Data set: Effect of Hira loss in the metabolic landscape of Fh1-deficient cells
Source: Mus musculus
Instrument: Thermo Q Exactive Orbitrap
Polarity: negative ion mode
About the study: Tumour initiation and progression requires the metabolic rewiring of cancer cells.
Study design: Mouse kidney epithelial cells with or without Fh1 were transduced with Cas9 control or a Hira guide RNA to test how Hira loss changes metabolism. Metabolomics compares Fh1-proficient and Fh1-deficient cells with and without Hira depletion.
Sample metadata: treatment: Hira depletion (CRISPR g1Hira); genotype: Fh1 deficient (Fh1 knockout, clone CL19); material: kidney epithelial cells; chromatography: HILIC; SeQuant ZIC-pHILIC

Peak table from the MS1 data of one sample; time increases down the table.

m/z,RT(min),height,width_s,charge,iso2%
223.995,10.22,9.0e4,8,-,-
295.083,10.22,8.4e4,30,-,-
93.010,10.22,8.2e4,27,-,-
216.088,10.24,3.5e5,34,-,-
238.128,10.24,1.8e5,34,-,-
105.032,10.24,1.5e5,9,-,-
172.062,10.24,1.1e5,27,-,-
211.134,10.24,1.1e5,39,-,-
144.029,10.24,1.0e5,14,-,-
120.046,10.24,9.6e4,24,-,-
141.056,10.24,8.9e4,19,-,-
110.976,10.24,8.2e4,21,-,-
210.114,10.24,7.6e4,25,-,-
92.022,10.26,1.1e5,91,-,-
80.012,10.26,8.4e4,14,-,-
315.110,10.26,7.6e4,38,-,-
189.041,10.28,4.6e5,132,-,-
125.900,10.28,3.2e5,15,-,-
259.083,10.28,2.6e5,29,-,-
326.125,10.28,2.0e5,50,-,-
296.114,10.28,2.0e5,58,-,-
141.003,10.28,1.8e5,29,-,-
140.011,10.28,1.4e5,19,-,-
257.067,10.28,1.3e5,37,-,-
311.169,10.28,8.8e4,39,-,-
396.167,10.28,7.6e4,28,-,-
388.015,10.30,2.6e5,7,-,-
152.003,10.30,2.2e5,15,-,-
245.067,10.30,1.7e5,50,-,-
130.096,10.30,1.0e5,69,-,-
434.136,10.30,9.8e4,7,-,-
325.185,10.30,7.7e4,29,-,-
166.023,10.32,9.4e4,29,-,-
173.082,10.32,9.1e4,28,-,-
306.092,10.34,5.3e5,64,-,-
386.004,10.34,3.6e5,24,-,-
388.002,10.35,3.6e5,23,-,-
444.076,10.35,2.1e5,18,-,-
225.100,10.35,1.8e5,12,-,-
653.142,10.35,1.7e5,12,-,-
213.186,10.35,8.5e4,35,-,-
343.996,10.37,7.6e5,13,-,-
446.092,10.37,7.3e5,21,1,-
125.900,10.37,2.6e5,6,-,-
379.137,10.37,1.9e5,27,-,-
478.082,10.37,1.5e5,13,-,-
425.138,10.37,1.5e5,14,-,-
543.116,10.37,1.4e5,14,-,-
406.003,10.37,1.3e5,12,-,-
342.084,10.37,1.2e5,14,-,-
240.046,10.37,1.1e5,9,-,-
236.031,10.37,9.2e4,8,-,-
135.541,10.37,8.8e4,12,-,-
99.022,10.37,8.0e4,17,-,-
185.057,10.37,7.8e4,12,-,-
518.169,10.37,7.6e4,8,-,-
153.036,10.37,7.6e4,7,-,-
272.090,10.39,9.4e5,20,1,-
328.059,10.39,6.0e5,32,-,-
85.029,10.39,3.6e5,9,-,-
288.066,10.39,2.7e5,18,-,-
615.160,10.39,1.5e5,16,-,-
153.067,10.39,7.8e4,9,-,-
76.520,10.41,1.0e6,23,-,-
262.087,10.41,1.8e5,10,-,-
129.541,10.41,1.5e5,7,-,-
78.958,10.41,1.1e5,9,-,-
76.771,10.41,1.1e5,21,-,-
517.166,10.43,3.3e5,30,-,-
153.037,10.43,1.6e5,14,-,-
254.079,10.43,1.5e5,17,-,-
73.569,10.43,1.1e5,5,-,-
228.100,10.43,1.0e5,13,-,-
824.250,10.43,9.8e4,24,-,-
344.999,10.43,9.6e4,12,-,-
184.109,10.43,8.5e4,23,-,-
254.067,10.43,8.4e4,12,-,-
218.067,10.45,8.7e5,13,1,-
614.165,10.45,4.2e5,16,-,-
146.038,10.45,1.8e5,14,-,-
245.079,10.45,1.4e5,9,-,-
419.012,10.45,1.3e5,24,-,-
146.056,10.45,1.3e5,8,-,-
177.034,10.45,1.0e5,17,-,-
306.043,10.45,8.3e4,10,-,-
147.043,10.47,3.2e5,10,-,-
635.144,10.47,2.7e5,28,-,-
251.166,10.47,2.0e5,49,-,-
809.157,10.47,1.8e5,8,1,-
99.045,10.47,1.5e5,10,-,-
306.138,10.47,9.4e4,10,-,-
357.134,10.49,4.1e5,10,-,-
168.028,10.49,4.0e5,9,-,-
295.095,10.49,2.4e5,12,-,-
404.055,10.49,2.1e5,30,-,-
315.082,10.49,1.9e5,7,-,-
260.024,10.49,1.5e5,9,-,-
475.113,10.49,1.1e5,9,-,-
244.023,10.49,9.3e4,7,-,-
260.089,10.49,8.6e4,27,-,-
85.029,10.51,3.4e5,37,-,-
129.039,10.51,3.2e5,14,-,-
257.079,10.51,1.1e5,8,-,-
110.985,10.53,7.9e5,10,-,-
335.075,10.53,2.2e5,12,-,-
306.101,10.53,2.2e5,17,-,-
418.071,10.53,2.2e5,12,-,-
397.989,10.53,1.6e5,12,-,-
172.001,10.53,1.4e5,20,-,-
258.039,10.53,1.1e5,5,-,-
99.056,10.53,1.1e5,9,-,-
320.011,10.55,4.3e5,14,1,-
74.025,10.55,3.7e5,16,-,-
488.163,10.55,2.9e5,12,1,-
188.963,10.55,2.7e5,12,-,-
266.941,10.55,2.6e5,12,-,-
116.080,10.55,2.0e5,120,-,-
73.569,10.55,9.0e4,7,-,-
497.095,10.55,7.8e4,12,-,-
129.092,10.57,9.6e5,51,-,-
275.089,10.57,6.3e5,9,1,-
307.115,10.57,2.0e5,10,-,-
198.955,10.57,1.8e5,80,-,-
123.057,10.57,1.3e5,42,-,-
223.029,10.57,1.3e5,43,-,-
174.089,10.59,4.4e5,10,-,-
125.900,10.59,2.7e5,14,-,-
183.083,10.59,1.3e5,8,-,-
188.057,10.60,1.0e6,9,1,-
131.083,10.60,3.0e5,9,-,-
121.041,10.60,2.8e5,51,-,-
267.073,10.60,1.5e5,10,-,-
198.992,10.60,1.2e5,24,-,-
76.970,10.62,3.7e5,167,-,-
187.073,10.62,2.2e5,12,-,-
538.147,10.62,1.7e5,7,-,-
232.060,10.62,1.1e5,10,-,-
171.020,10.62,8.9e4,17,-,-
99.022,10.62,8.5e4,16,-,-
423.034,10.64,8.1e4,10,-,-
206.047,10.64,7.9e4,14,-,-
247.094,10.66,6.0e5,9,1,-
95.980,10.66,2.9e5,127,-,-
252.885,10.66,2.8e5,14,-,-
539.148,10.66,1.4e5,18,-,-
232.925,10.66,1.4e5,15,-,-
278.001,10.66,9.4e4,7,-,-
657.125,10.66,8.5e4,7,-,-
308.058,10.66,7.6e4,15,-,-
204.052,10.68,1.6e5,12,-,-
239.112,10.68,1.2e5,32,-,-
312.973,10.68,1.2e5,12,-,-
208.935,10.68,1.2e5,10,-,-
173.958,10.68,1.1e5,13,-,-
223.134,10.68,9.7e4,6,-,-
350.041,10.68,9.1e4,8,-,-
194.906,10.70,4.4e5,16,-,-
125.900,10.70,2.4e5,9,-,-
254.883,10.70,2.4e5,14,-,-
154.948,10.70,1.9e5,20,-,-
262.071,10.70,1.7e5,9,-,-
235.954,10.70,1.3e5,14,-,-
137.025,10.70,7.6e4,15,-,-
243.063,10.72,3.2e5,10,-,-
116.929,10.72,1.6e5,17,-,-
266.742,10.72,1.0e5,19,-,-
82.030,10.72,9.3e4,25,-,-
568.158,10.72,8.7e4,7,-,-
178.816,10.74,1.3e5,21,-,-
265.084,10.74,1.3e5,7,-,-
268.740,10.74,9.8e4,34,-,-
344.006,10.74,9.3e4,7,-,-
222.792,10.74,8.2e4,13,-,-
421.036,10.74,7.7e4,8,-,-
160.062,10.76,3.1e5,17,-,-
200.057,10.76,7.8e4,13,-,-
180.813,10.76,7.7e4,6,-,-
474.147,10.78,3.8e5,9,1,-
305.996,10.78,2.0e5,8,-,-
404.105,10.78,1.7e5,13,-,-
71.014,10.78,1.7e5,28,-,-
383.974,10.78,1.0e5,7,-,-
213.186,10.78,7.7e4,32,-,-
341.110,10.80,2.6e5,24,-,-
133.028,10.80,1.3e5,12,-,-
211.134,10.80,1.0e5,45,-,-
88.040,10.82,9.6e5,12,-,-
78.959,10.82,8.2e5,6,-,-
272.055,10.82,1.5e5,10,-,-
291.084,10.82,8.6e4,13,-,-
209.013,10.84,9.1e5,9,1,5
115.004,10.84,7.0e5,13,-,-
114.020,10.86,2.9e5,23,-,-
155.072,10.86,1.0e5,52,-,-
221.151,10.87,9.7e4,49,-,-
444.200,10.87,8.1e4,17,-,-
489.144,10.89,3.3e5,23,1,-
294.180,10.89,7.8e4,46,-,-
226.049,10.91,4.6e5,22,-,-
74.025,10.91,2.3e5,14,-,-
